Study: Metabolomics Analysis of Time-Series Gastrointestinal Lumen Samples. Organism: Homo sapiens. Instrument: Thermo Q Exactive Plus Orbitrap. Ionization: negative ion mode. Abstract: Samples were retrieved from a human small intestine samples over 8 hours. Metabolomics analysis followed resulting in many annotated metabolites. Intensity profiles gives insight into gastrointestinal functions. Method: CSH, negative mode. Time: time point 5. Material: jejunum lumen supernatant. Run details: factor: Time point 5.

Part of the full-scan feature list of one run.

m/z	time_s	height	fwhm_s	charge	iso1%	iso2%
212.096	623	2.7e5	3	-	-	-
337.235	623	1.3e5	9	-	-	-
404.896	623	1.2e5	5	-	-	-
248.996	623	1.6e5	4	-	-	-
418.966	623	1.4e5	3	-	-	-
418.912	623	1.4e5	4	-	-	-
316.983	624	2.7e5	6	-	-	-
383.174	625	1.5e5	11	-	-	-
396.970	625	1.3e5	4	-	-	-
137.026	626	2.4e5	8	-	-	-
336.909	626	1.9e5	4	-	-	-
212.100	626	2.1e5	11	-	-	-
300.009	626	7.3e4	5	-	-	-
135.034	626	2.4e5	7	-	-	-
483.326	627	1.6e5	7	-	-	-
150.055	627	1.4e5	6	-	-	-
274.180	628	1.3e5	3	-	-	-
286.111	628	2.0e5	5	-	-	-
186.112	628	1.6e5	5	-	-	-
215.080	628	6.9e4	4	-	-	-
413.002	629	2.6e5	21	-	-	-
891.677	629	2.6e5	4	1	58	-
619.460	629	2.1e5	3	-	-	-
115.919	629	1.6e5	3	-	-	-
414.997	629	1.4e5	3	-	-	-
717.748	629	1.4e5	3	-	-	-
394.262	629	1.4e5	6	-	-	-
455.249	629	1.3e5	3	-	-	-
934.725	629	6.9e4	3	-	-	-
135.034	629	2.2e5	3	-	-	-
396.930	629	2.1e5	13	-	-	-
819.637	629	1.8e5	3	-	-	-
227.201	629	1.4e5	4	-	-	-
213.014	629	1.4e5	3	-	-	-
159.101	629	1.3e5	1	-	-	-
236.970	630	4.2e5	166	-	-	-
359.152	630	2.2e5	3	-	-	-
777.591	630	1.2e5	5	-	-	-
234.981	630	7.4e4	2	-	-	-
212.927	630	3.2e5	7	-	-	-
211.226	630	2.5e5	3	-	-	-
494.920	630	1.5e5	6	-	-	-
388.029	630	1.4e5	3	-	-	-
933.725	630	1.8e5	4	-	-	-
480.989	630	1.3e5	9	-	-	-
233.154	630	1.3e5	3	-	-	-
302.088	630	1.2e5	7	-	-	-
156.942	630	8.3e4	37	-	-	-
507.373	631	2.6e5	6	-	-	-
577.413	631	1.8e5	3	-	-	-
463.011	631	1.7e5	3	-	-	-
135.034	631	2.5e5	6	-	-	-
176.982	631	1.9e5	9	-	-	-
482.332	631	1.3e5	6	-	-	-
198.974	631	1.3e5	11	-	-	-
705.551	631	1.3e5	6	-	-	-
396.970	631	8.3e4	3	-	-	-
332.269	631	8.2e4	3	-	-	-
379.279	631	6.9e4	5	-	-	-
220.995	632	1.3e5	17	-	-	-
418.912	632	1.3e5	6	-	-	-
215.081	632	1.2e5	6	-	-	-
129.054	632	6.9e4	31	-	-	-
240.944	633	2.3e5	4	-	-	-
359.030	633	1.4e5	4	-	-	-
416.952	633	1.2e5	12	-	-	-
172.096	633	7.0e4	8	-	-	-
126.091	634	2.1e5	3	-	-	-
394.287	634	1.5e5	3	-	-	-
370.867	634	1.1e5	7	-	-	-
218.962	634	7.5e4	21	-	-	-
141.047	635	2.4e5	8	-	-	-
465.324	635	1.7e5	2	-	-	-
365.266	635	1.2e5	4	-	-	-
310.901	635	7.5e4	6	-	-	-
196.024	635	1.4e5	5	-	-	-
216.996	635	8.3e4	11	-	-	-
430.967	635	6.9e4	14	-	-	-
140.984	635	3.1e5	8	-	-	-
337.235	635	1.1e5	3	-	-	-
213.089	636	1.8e5	4	-	-	-
135.034	636	3.0e5	3	-	-	-
212.929	636	2.1e5	1	-	-	-
213.133	636	1.7e5	19	-	-	-
137.026	637	2.3e5	6	-	-	-
404.950	637	1.4e5	4	-	-	-
157.085	637	1.4e5	2	-	-	-
148.112	638	1.8e5	7	-	-	-
212.014	638	8.6e5	4	-	-	-
116.927	639	1.9e5	4	-	-	-
212.928	639	1.7e5	3	-	-	-
322.893	639	1.1e5	6	-	-	-
439.282	639	1.8e5	2	-	-	-
270.974	639	1.2e5	3	-	-	-
359.997	639	7.8e4	7	-	-	-
262.975	640	2.0e5	14	-	-	-
434.980	640	7.3e4	11	-	-	-
160.972	640	7.0e4	18	-	-	-
336.963	641	2.9e5	14	-	-	-
217.038	641	7.4e4	6	-	-	-
